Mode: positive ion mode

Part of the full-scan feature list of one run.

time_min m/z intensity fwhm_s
17.60 773.794 3.2e1 4
17.60 498.506 2.8e1 5
17.60 112.089 2.1e1 4
17.61 605.577 6.9e1 16
17.61 536.509 5.0e1 5
17.61 102.128 5.0e1 7
17.61 105.956 4.6e1 4
17.61 523.495 2.6e1 4
17.61 543.459 1.9e1 6
17.61 629.573 4.9e1 11
17.61 575.533 3.9e1 5
17.61 186.148 3.2e1 8
17.61 681.694 2.4e1 3
17.61 644.920 1.7e1 4
17.62 129.990 4.9e1 5
17.62 522.492 3.5e1 4
17.62 665.559 3.1e1 4
17.63 734.797 6.2e1 3
17.63 619.580 5.6e1 4
17.63 655.599 4.6e1 7
17.63 703.667 3.8e1 9
17.63 1023.655 2.2e1 6
17.64 537.915 5.3e1 13
17.64 663.645 4.4e1 4
17.64 666.817 4.3e1 9
17.64 229.142 2.8e1 5
17.64 531.466 2.6e1 4
17.64 294.941 2.5e1 5
17.64 498.499 2.2e1 3
17.64 141.139 2.1e1 4
17.64 443.335 1.7e1 6
17.65 680.673 5.8e1 4
17.65 716.678 4.8e1 5
17.65 687.645 4.3e1 5
17.65 572.514 3.1e1 5
17.65 1346.685 2.8e1 4
17.65 902.718 2.3e1 6
17.65 567.879 2.1e1 4
17.66 568.580 5.8e1 4
17.66 617.566 5.4e1 5
17.66 760.717 4.9e1 3
17.66 597.596 3.9e1 5
17.66 1210.732 3.7e1 3
17.66 907.821 2.6e1 8
17.66 749.705 2.6e1 5
17.66 1315.725 2.1e1 5
17.66 741.873 7.2e1 10
17.66 673.887 6.0e1 12
17.66 702.674 5.2e1 4
17.66 640.599 5.1e1 5
17.66 591.564 5.0e1 5
17.66 1006.756 4.7e1 10
17.66 675.654 4.7e1 3
17.66 1081.819 3.7e1 4
17.66 1217.795 3.3e1 5
17.66 494.467 1.8e1 4
17.67 1110.793 6.8e1 10
17.67 633.598 6.7e1 11
17.67 605.900 6.7e1 10
17.67 809.860 6.2e1 10
17.67 708.684 5.4e1 5
17.67 740.683 3.9e1 5
17.67 612.550 3.8e1 5
17.67 551.522 3.7e1 7
17.67 701.633 3.5e1 3
17.67 1222.745 2.9e1 9
17.68 609.455 5.3e1 4
17.68 1074.734 4.6e1 8
17.68 1314.744 4.6e1 9
17.68 599.519 2.9e1 6
17.68 970.707 2.5e1 5
17.68 763.733 2.4e1 4
17.68 545.486 2.3e1 6
17.68 864.758 1.9e1 4
17.68 1618.651 1.8e1 3
17.68 1521.671 1.7e1 6
17.69 661.634 5.8e1 6
17.69 1178.782 5.7e1 4
17.69 617.578 5.2e1 3
17.69 723.690 3.7e1 5
17.69 536.507 3.6e1 5
17.69 959.576 1.9e1 4
17.70 680.660 6.9e1 5
17.70 877.842 5.8e1 11
17.70 537.906 5.7e1 10
17.70 938.761 5.4e1 9
17.70 670.622 5.3e1 13
17.70 730.683 4.1e1 4
17.70 1221.746 3.5e1 10
17.70 556.577 3.0e1 4
17.70 1550.645 2.1e1 3
17.70 672.856 2.0e1 6
17.70 939.781 1.8e1 5
17.71 593.572 6.0e1 9
17.71 870.770 6.0e1 12
17.71 706.675 5.8e1 2
17.71 631.592 5.8e1 12
17.71 538.530 5.6e1 11
17.71 705.672 4.1e1 7
17.71 1013.813 4.1e1 11
17.71 1382.754 3.7e1 3
17.71 561.507 3.4e1 11
17.71 977.769 2.4e1 6
17.71 1075.744 2.0e1 5
17.72 690.668 6.6e1 4
17.72 734.789 5.9e1 6
17.72 1178.767 5.1e1 4
17.72 724.694 5.0e1 4
17.72 643.576 4.9e1 4
17.72 1246.764 4.6e1 8
17.72 598.626 2.7e1 5
17.72 1217.771 2.4e1 5
17.72 541.547 2.4e1 3
17.72 1058.765 2.1e1 5
17.72 1106.694 1.9e1 3
17.72 401.939 5.3e1 5
17.72 758.709 4.6e1 4
17.72 1142.726 4.6e1 7
17.72 546.496 3.4e1 6
17.72 1285.763 3.3e1 9
17.72 549.509 3.2e1 2
17.72 242.925 3.0e1 6
17.72 1113.742 2.5e1 2
17.72 446.889 2.3e1 6
17.72 542.561 2.2e1 5
17.72 1482.659 2.2e1 5
17.73 637.635 6.5e1 11
17.73 694.683 6.2e1 4
17.73 654.590 5.5e1 3
17.73 656.598 5.4e1 7
17.73 615.550 4.8e1 7
17.73 1074.747 4.4e1 10
17.73 525.520 3.0e1 4
17.73 484.486 2.4e1 7
17.73 1489.712 2.2e1 6
17.73 848.867 1.9e1 4
17.74 663.637 5.9e1 5
17.74 716.685 5.4e1 6
17.74 554.566 5.3e1 8
17.74 822.512 4.6e1 4
17.74 534.502 4.1e1 5
17.74 841.799 3.5e1 5
17.74 1221.770 3.5e1 4
17.74 567.890 1.7e1 5
17.75 616.572 6.5e1 4
17.75 617.570 6.5e1 4
17.75 659.609 6.0e1 14
17.75 565.542 5.5e1 8
17.75 675.646 4.2e1 5
17.75 712.654 4.1e1 5
17.75 567.565 3.9e1 3
17.75 547.496 3.4e1 5
17.75 512.515 3.2e1 8
17.75 745.676 3.0e1 3
17.75 735.684 2.9e1 4
17.75 215.124 2.8e1 7
17.75 1414.684 2.6e1 3
17.75 822.963 1.8e1 5
17.76 672.627 6.1e1 7
17.76 702.669 5.9e1 4
17.76 522.492 4.8e1 6
17.76 945.833 4.8e1 10
17.76 629.561 4.5e1 2
17.76 553.543 3.7e1 8
17.76 510.498 3.1e1 6
17.76 506.472 2.8e1 8
17.76 556.586 2.2e1 4
17.76 1249.736 2.1e1 6
17.77 595.590 5.7e1 8
17.77 628.583 5.7e1 4
17.77 588.541 5.4e1 6
17.77 524.510 5.1e1 3
17.77 586.531 3.8e1 6
17.77 625.635 3.4e1 3
17.77 584.607 3.3e1 12
17.77 496.476 3.0e1 4
17.77 498.495 2.7e1 6
17.77 752.704 2.5e1 4
17.77 590.564 6.9e1 4
17.77 609.609 6.7e1 9
17.77 619.585 6.2e1 3
17.77 627.547 4.5e1 4
17.77 685.630 4.3e1 7
17.77 730.704 4.2e1 4
17.77 273.169 3.9e1 4
17.77 551.530 3.7e1 4
17.77 535.494 2.7e1 8
17.77 326.879 2.4e1 9
17.77 544.476 2.0e1 3
17.77 1023.591 1.8e1 4
17.78 665.653 5.1e1 4
17.78 714.680 4.7e1 2
17.78 523.499 2.7e1 5
17.78 612.644 2.5e1 6
17.79 688.662 5.9e1 6
17.79 686.650 5.7e1 9
17.79 520.485 2.9e1 9
17.82 190.980 5.9e1 2
17.82 100.011 5.6e1 2
17.82 101.507 3.9e1 2
